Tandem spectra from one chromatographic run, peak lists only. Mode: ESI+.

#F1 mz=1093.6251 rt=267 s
strong (>30%): 344.182
medium (5-30%): 926.508 927.499 345.187 1093.636 472.238 308.192 1025.552
weak (<5%): 928.533 785.890 1026.562

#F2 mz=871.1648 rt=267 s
strong (>30%): 344.181
medium (5-30%): 583.323 653.365 654.359 345.183 455.259 227.103 247.126 635.347 453.243 342.180 355.167 750.410
weak (<5%): 395.270

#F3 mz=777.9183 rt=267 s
strong (>30%): 508.276 607.345 344.182
medium (5-30%): 608.346 509.280 409.214 245.114 395.266 629.329 531.259 609.358 345.179 310.145 480.277

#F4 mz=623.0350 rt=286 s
strong (>30%): 623.032 540.005 477.990 558.017
medium (5-30%): 475.993 455.989 393.970 415.972 413.979 541.012 331.954 351.961 457.987
weak (<5%): 329.956

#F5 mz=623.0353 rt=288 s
strong (>30%): 540.005 623.031 477.989
medium (5-30%): 558.016 475.993 393.971 455.988 413.974 415.973 331.954 541.007 351.960 289.943 457.983

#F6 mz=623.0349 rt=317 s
strong (>30%): 623.032 540.006 477.990
medium (5-30%): 558.015 475.995 393.971 455.989 415.973 413.978 331.951 541.012 351.960 478.991 457.984

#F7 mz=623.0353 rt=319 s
strong (>30%): 540.006 623.031 477.988 558.016
medium (5-30%): 393.970 455.989 475.993 415.972 413.977 541.010 331.952 351.961 457.986 289.945

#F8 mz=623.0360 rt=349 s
strong (>30%): 623.031 540.005 477.988
medium (5-30%): 558.017 475.994 393.970 455.988 413.974 415.972 331.955 541.009 351.959 457.984 478.988

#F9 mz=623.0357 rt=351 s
strong (>30%): 540.007 623.032 477.991
medium (5-30%): 558.016 455.986 393.970 475.995 331.953 415.973 541.010 413.977 351.960 457.980 289.944

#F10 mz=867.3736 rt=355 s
strong (>30%): 453.165
medium (5-30%): 454.171 455.163 438.181
weak (<5%): 81.035

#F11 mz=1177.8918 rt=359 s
strong (>30%): 357.278 375.289
medium (5-30%): 358.282 785.591 376.292 786.593 393.299

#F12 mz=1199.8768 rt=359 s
strong (>30%): 415.282
medium (5-30%): 416.286 433.292 807.575 808.580 434.296
weak (<5%): 357.277

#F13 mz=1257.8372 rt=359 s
strong (>30%): 473.241 475.240 474.248
medium (5-30%): 865.533 415.284 866.534 867.541 807.560 416.286 435.295 476.236 808.618
weak (<5%): 809.593 205.105

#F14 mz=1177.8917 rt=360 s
strong (>30%): 357.278 375.289
medium (5-30%): 358.282 785.592 376.292 786.595
weak (<5%): 393.299

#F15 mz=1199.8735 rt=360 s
strong (>30%): 415.281
medium (5-30%): 416.286 433.292 807.575 808.577 434.294

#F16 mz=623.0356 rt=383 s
strong (>30%): 623.031 540.006 477.989
medium (5-30%): 558.016 393.972 455.989 475.995 413.977 541.006 415.969 331.952 351.959
weak (<5%): 289.943 311.952

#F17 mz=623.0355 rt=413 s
strong (>30%): 540.006 623.032 477.988 558.014
medium (5-30%): 393.971 455.988 475.992 415.972 351.960 331.953 413.979 541.008 478.990 289.941

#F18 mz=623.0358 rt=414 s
strong (>30%): 540.005 623.031 477.988 558.014
medium (5-30%): 393.970 475.995 415.971 455.988 413.975 331.955 541.007 351.960 395.968 457.983

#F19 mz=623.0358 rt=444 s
strong (>30%): 623.032 540.004 477.989
medium (5-30%): 558.018 393.971 475.995 455.989 413.975 541.008 415.980 331.954 289.943 351.961 457.980

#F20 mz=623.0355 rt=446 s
strong (>30%): 540.007 623.032 477.989 558.017
medium (5-30%): 455.986 475.991 415.971 393.971 413.978 541.012 289.942 351.961 331.952 290.928

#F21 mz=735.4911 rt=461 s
strong (>30%): 735.487
medium (5-30%): 95.086 155.009
weak (<5%): 162.137

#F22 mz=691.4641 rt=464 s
strong (>30%): 691.459
weak (<5%): 602.022 329.929

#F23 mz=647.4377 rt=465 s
strong (>30%): 647.435
medium (5-30%): 495.773 644.009 135.002

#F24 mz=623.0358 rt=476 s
strong (>30%): 623.033 540.006 477.990
medium (5-30%): 558.016 475.995 455.990 393.972 331.953 415.971 413.978 541.010 351.958 269.936 289.946

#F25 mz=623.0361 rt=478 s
strong (>30%): 540.005 623.032 477.990
medium (5-30%): 558.016 475.994 393.973 455.987 541.011 331.954 415.970 413.977 289.942 353.955 290.925

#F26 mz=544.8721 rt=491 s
strong (>30%): 283.263
medium (5-30%): 284.262 133.086 177.109 95.081
weak (<5%): 189.037

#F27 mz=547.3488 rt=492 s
strong (>30%): 547.346 283.263
weak (<5%): 284.267 353.270 509.285 133.087 239.233

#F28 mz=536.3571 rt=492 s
strong (>30%): 283.263
medium (5-30%): 284.268 83.086 133.083 89.055 315.201 377.218

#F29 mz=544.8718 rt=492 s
strong (>30%): 283.262 284.266
medium (5-30%): 441.283 89.045 375.171 358.162 133.085 159.002 387.208 285.282 331.174 367.199
weak (<5%): 177.110 327.195

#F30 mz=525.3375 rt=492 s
strong (>30%): 283.263
medium (5-30%): 525.332 284.268 403.206 221.137
weak (<5%): 133.084 329.179 422.778

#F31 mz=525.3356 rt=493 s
strong (>30%): 525.332
medium (5-30%): 283.263
weak (<5%): 284.264 177.112

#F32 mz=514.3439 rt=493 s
strong (>30%): 283.262
medium (5-30%): 284.273 285.265 89.063

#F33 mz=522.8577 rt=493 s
strong (>30%): 283.260
medium (5-30%): 284.264
weak (<5%): 239.237

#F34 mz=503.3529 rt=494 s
strong (>30%): 283.263
medium (5-30%): 133.087 284.266 177.111
weak (<5%): 165.165

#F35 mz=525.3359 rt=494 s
strong (>30%): 525.333
medium (5-30%): 283.261 284.267
weak (<5%): 133.087 239.234

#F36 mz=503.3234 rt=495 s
strong (>30%): 283.262 503.321
medium (5-30%): 284.267 89.061 177.105
weak (<5%): 133.087 95.085

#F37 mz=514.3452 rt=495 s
strong (>30%): 283.264
medium (5-30%): 284.261 177.117

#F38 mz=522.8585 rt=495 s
strong (>30%): 283.263 284.269
medium (5-30%): 239.237 192.096 241.091 313.274 176.069 221.137

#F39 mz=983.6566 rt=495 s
strong (>30%): 983.649
medium (5-30%): 284.266
weak (<5%): 283.276 503.825 285.266 741.804 981.273

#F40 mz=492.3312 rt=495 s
strong (>30%): 283.262
medium (5-30%): 284.265 377.213 378.216
weak (<5%): 133.086

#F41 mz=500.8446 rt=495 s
strong (>30%): 283.263
medium (5-30%): 284.268 177.112 133.084 239.235
weak (<5%): 377.213

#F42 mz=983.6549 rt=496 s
strong (>30%): 983.649
weak (<5%): 283.268 285.271 324.831 889.727 284.265 372.248 481.799 421.855

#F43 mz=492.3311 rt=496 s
strong (>30%): 283.263
medium (5-30%): 284.265
weak (<5%): 133.085

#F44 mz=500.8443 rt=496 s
strong (>30%): 283.263
medium (5-30%): 284.269 221.142
weak (<5%): 89.057 239.236

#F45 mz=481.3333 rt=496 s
strong (>30%): 283.262
medium (5-30%): 284.267 133.082

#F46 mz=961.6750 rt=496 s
strong (>30%): 283.265
medium (5-30%): 284.269 133.086 249.060 221.138
weak (<5%): 285.266 203.128 177.107 178.118 522.024

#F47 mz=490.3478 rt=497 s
strong (>30%): 283.261
medium (5-30%): 284.268
weak (<5%): 333.189 289.160

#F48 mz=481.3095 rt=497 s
strong (>30%): 481.307
medium (5-30%): 283.263
weak (<5%): 284.266 133.088 285.265 377.214

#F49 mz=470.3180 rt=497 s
strong (>30%): 283.261
medium (5-30%): 284.268 95.085 377.214
weak (<5%): 133.089

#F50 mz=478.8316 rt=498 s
strong (>30%): 283.262
medium (5-30%): 284.265
weak (<5%): 133.083

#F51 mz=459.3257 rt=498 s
strong (>30%): 283.263
medium (5-30%): 284.266 133.086 89.057

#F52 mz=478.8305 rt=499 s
strong (>30%): 283.264
medium (5-30%): 284.266 363.173 364.175 239.235 177.110
weak (<5%): 308.109 139.115

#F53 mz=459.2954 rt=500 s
strong (>30%): 459.293
medium (5-30%): 283.263
weak (<5%): 457.349 284.271 456.787 133.087 179.173 79.053 457.788

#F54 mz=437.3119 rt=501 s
strong (>30%): 283.264
medium (5-30%): 284.266 177.109 133.085 89.061
weak (<5%): 123.116

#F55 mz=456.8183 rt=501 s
strong (>30%): 283.262 284.268
medium (5-30%): 174.070 95.073 240.109 277.099 286.292 295.113 234.076 321.104

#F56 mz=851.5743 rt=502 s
strong (>30%): 851.570
weak (<5%): 283.263

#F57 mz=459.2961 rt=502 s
strong (>30%): 459.295
medium (5-30%): 283.266 284.269 457.363 218.087
weak (<5%): 427.988

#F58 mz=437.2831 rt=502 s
strong (>30%): 283.263 437.280
medium (5-30%): 284.266 133.088 89.060 177.117 109.099 283.219 142.121 282.253

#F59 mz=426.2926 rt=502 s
strong (>30%): 283.263
medium (5-30%): 284.266
weak (<5%): 123.120 285.278 135.115 387.959

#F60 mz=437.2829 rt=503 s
strong (>30%): 437.280 283.267
medium (5-30%): 284.272 196.083 189.003 191.189 87.043 133.070 191.048

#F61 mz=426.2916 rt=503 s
strong (>30%): 283.264
medium (5-30%): 284.262 109.102 189.015
weak (<5%): 123.120 87.044 139.156 133.085 95.080 177.160 251.155

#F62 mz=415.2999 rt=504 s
strong (>30%): 283.264
medium (5-30%): 133.082 284.266 413.339 89.061 356.115 171.007

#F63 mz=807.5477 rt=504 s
strong (>30%): 807.545
weak (<5%): 283.263

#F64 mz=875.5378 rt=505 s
strong (>30%): 807.546 808.548
medium (5-30%): 283.264 841.476 809.545

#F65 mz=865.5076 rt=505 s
strong (>30%): 807.548 808.541
medium (5-30%): 809.552 865.498

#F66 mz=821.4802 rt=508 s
strong (>30%): 763.518 764.524
medium (5-30%): 765.519 821.477

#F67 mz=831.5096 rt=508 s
strong (>30%): 763.521 764.522
medium (5-30%): 283.258 765.519 797.452
weak (<5%): 719.520 706.505 785.487

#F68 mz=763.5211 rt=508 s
strong (>30%): 763.517
weak (<5%): 283.262

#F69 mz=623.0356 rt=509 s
strong (>30%): 540.005 623.032 477.989
medium (5-30%): 558.017 475.995 331.956 541.009 415.971 413.976 455.985 393.969 125.991 353.958 289.945

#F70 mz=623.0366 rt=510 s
strong (>30%): 623.032 540.007 477.989
medium (5-30%): 558.019 475.992 455.993 393.970 415.970 413.975 541.013 331.956 351.962 289.944 478.984

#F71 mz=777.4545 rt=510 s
strong (>30%): 719.491 720.491
medium (5-30%): 721.498 777.450

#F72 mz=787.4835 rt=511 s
strong (>30%): 719.492 720.492
medium (5-30%): 283.261 721.483 284.260 241.033
weak (<5%): 751.414 256.119 423.814 177.111 754.439

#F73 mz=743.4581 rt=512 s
strong (>30%): 675.463 676.476
medium (5-30%): 283.263 195.001 677.482 471.167 709.414 459.223 454.201
weak (<5%): 284.266 351.937

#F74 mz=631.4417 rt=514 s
strong (>30%): 631.439
weak (<5%): 631.909

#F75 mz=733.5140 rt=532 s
strong (>30%): 733.505
medium (5-30%): 313.273 268.820 325.271 522.241 381.836 121.100

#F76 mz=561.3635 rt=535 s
strong (>30%): 311.294 561.370
medium (5-30%): 312.297 115.074 377.222 131.081 133.086 282.274 185.110 399.881

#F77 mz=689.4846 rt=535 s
strong (>30%): 689.480
weak (<5%): 447.719 282.283 366.792 218.912

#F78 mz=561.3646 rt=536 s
strong (>30%): 561.361
medium (5-30%): 311.292 312.302
weak (<5%): 327.340 133.081 309.342 82.943 344.155 144.080 242.174 310.316 387.855 124.120 420.229

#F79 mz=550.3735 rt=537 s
strong (>30%): 311.293
medium (5-30%): 312.299 177.115 133.087 421.252 140.066 89.064 135.104 513.346
weak (<5%): 158.989

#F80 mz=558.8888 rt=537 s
strong (>30%): 311.292
medium (5-30%): 312.305 133.084 313.290 557.370 268.266

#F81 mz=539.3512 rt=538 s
strong (>30%): 539.348
medium (5-30%): 311.295
weak (<5%): 312.297 133.088

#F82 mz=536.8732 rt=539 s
strong (>30%): 311.296
medium (5-30%): 312.295

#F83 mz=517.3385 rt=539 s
strong (>30%): 311.293 517.335
medium (5-30%): 312.302 177.112
weak (<5%): 381.291

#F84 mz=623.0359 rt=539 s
strong (>30%): 623.031 540.006 477.988
medium (5-30%): 558.018 475.995 393.970 455.982 541.011 413.981 331.954 415.973 351.958 289.947
weak (<5%): 457.988

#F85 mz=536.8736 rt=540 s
strong (>30%): 311.293
medium (5-30%): 312.295 242.848 299.310 332.157 313.307 421.233
weak (<5%): 486.300 99.080 295.827

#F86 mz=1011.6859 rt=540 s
strong (>30%): 1011.675
weak (<5%): 133.086

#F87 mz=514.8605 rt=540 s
strong (>30%): 311.295
medium (5-30%): 312.299 242.849 133.087

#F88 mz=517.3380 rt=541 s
strong (>30%): 517.336
weak (<5%): 311.293 312.296

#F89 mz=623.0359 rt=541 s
strong (>30%): 623.032 540.005 477.989 558.018
medium (5-30%): 455.990 475.995 413.978 393.970 331.958 415.975 541.011 457.982 351.955 245.939

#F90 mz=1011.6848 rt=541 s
strong (>30%): 1011.681
medium (5-30%): 311.297
weak (<5%): 312.294 313.299 990.705

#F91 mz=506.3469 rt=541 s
strong (>30%): 311.293
medium (5-30%): 312.299 133.085
weak (<5%): 109.099

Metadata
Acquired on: maXis
This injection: time: 0 h; setting: bioreactor; treatment: Chenodeoxycholic acid
Data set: Bile Acid Bioreactor Samples
